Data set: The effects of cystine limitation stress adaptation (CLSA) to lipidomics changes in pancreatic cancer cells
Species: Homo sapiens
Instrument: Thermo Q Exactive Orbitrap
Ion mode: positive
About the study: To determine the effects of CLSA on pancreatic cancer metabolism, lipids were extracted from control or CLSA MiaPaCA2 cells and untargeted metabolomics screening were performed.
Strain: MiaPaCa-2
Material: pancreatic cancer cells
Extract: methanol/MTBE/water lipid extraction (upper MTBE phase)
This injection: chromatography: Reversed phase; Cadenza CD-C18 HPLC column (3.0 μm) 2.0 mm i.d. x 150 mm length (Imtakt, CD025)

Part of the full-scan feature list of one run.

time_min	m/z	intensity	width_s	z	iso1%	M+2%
16.38	462.2702	6.5e5	51	-	-	-
16.38	388.3058	5.8e5	15	-	-	-
16.38	318.2640	4.6e5	21	-	-	-
16.38	154.1420	4.2e5	45	-	-	-
16.38	195.1857	4.0e5	68	-	-	-
16.41	368.3887	3.1e6	9	-	-	-
16.41	852.5511	9.0e5	15	-	-	-
16.41	452.2857	6.3e5	34	-	-	-
16.41	466.3014	5.1e5	9	-	-	-
16.41	548.4675	5.0e5	28	-	-	-
16.41	521.3521	4.3e5	25	-	-	-
16.41	164.1435	4.2e5	24	-	-	-
16.46	736.4904	1.6e6	12	-	-	-
16.46	226.2165	1.2e6	266	-	-	-
16.46	690.5064	7.1e5	15	-	-	-
16.46	202.1439	4.5e5	18	-	-	-
16.46	338.1807	4.3e5	15	-	-	-
16.46	520.3122	4.1e5	18	-	-	-
16.52	716.5218	1.4e6	12	1	42	-
16.57	802.5331	5.3e5	14	-	-	-
16.61	750.5641	4.1e6	14	-	-	-
16.61	700.4890	2.1e6	10	-	-	-
16.61	742.5375	2.0e6	16	-	-	-
16.61	506.3974	1.7e6	20	-	-	-
16.61	592.4337	1.5e6	10	-	-	-
16.65	726.5045	2.9e6	13	1	24	-
16.65	363.2528	2.3e6	437	-	-	-
16.65	155.1543	2.1e6	248	-	-	-
16.65	704.5854	1.7e6	8	-	-	-
16.72	834.5936	3.3e6	10	1	49	-
16.72	212.2009	2.1e6	388	-	-	-
16.75	650.5120	3.5e6	10	1	47	-
16.75	831.6576	1.5e6	11	-	-	-
16.79	753.5235	1.3e6	21	-	-	-
16.79	184.0728	1.3e6	17	-	-	-
16.79	182.6329	1.3e6	10	-	-	-
16.79	729.9020	4.5e5	19	-	-	-
16.81	244.1907	8.7e5	33	-	-	-
16.81	817.6443	7.7e5	29	-	-	-
16.86	566.4180	3.4e6	11	-	-	-
